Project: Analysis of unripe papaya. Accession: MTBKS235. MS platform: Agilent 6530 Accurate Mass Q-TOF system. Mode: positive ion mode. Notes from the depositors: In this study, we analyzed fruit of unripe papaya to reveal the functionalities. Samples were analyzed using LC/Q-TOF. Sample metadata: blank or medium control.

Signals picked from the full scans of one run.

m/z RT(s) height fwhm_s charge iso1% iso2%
163.130 2541 1.5e3 6 - - -
138.972 2541 2.4e3 30 - - -
158.082 2541 1.6e3 13 - - -
408.309 2542 1.7e3 8 - - -
694.141 2542 1.8e3 8 - - -
124.960 2542 1.3e3 3 - - -
114.091 2544 1.3e3 22 - - -
96.938 2544 1.4e3 10 - - -
224.989 2545 1.6e3 11 - - -
102.088 2546 1.3e3 10 - - -
163.132 2546 1.2e3 3 - - -
239.128 2547 2.1e3 19 - - -
408.306 2549 1.8e3 11 - - -
184.981 2549 1.2e3 4 - - -
694.142 2549 1.6e3 13 - - -
185.092 2550 1.5e3 3 - - -
218.211 2550 1.3e3 18 - - -
163.132 2551 1.2e3 11 - - -
185.096 2551 1.7e3 5 - - -
224.991 2551 1.2e3 2 - - -
158.080 2553 1.3e3 3 - - -
354.931 2554 1.3e3 5 - - -
408.311 2556 1.5e3 2 - - -
125.973 2556 1.3e3 3 - - -
185.099 2557 1.3e3 2 - - -
274.275 2557 1.2e3 1 - - -
99.926 2558 2.0e3 22 - - -
748.037 2559 1.3e3 6 - - -
408.309 2560 1.7e3 12 - - -
99.930 2561 2.0e3 8 - - -
113.950 2562 2.1e3 5 - - -
239.129 2562 1.8e3 6 - - -
125.974 2564 2.2e3 3 - - -
239.128 2564 2.0e3 3 - - -
313.908 2564 1.3e3 4 - - -
87.936 2567 1.7e3 2 - - -
146.980 2568 1.6e3 21 - - -
183.964 2568 1.4e3 2 - - -
130.955 2569 1.3e3 2 - - -
153.958 2570 1.5e3 8 - - -
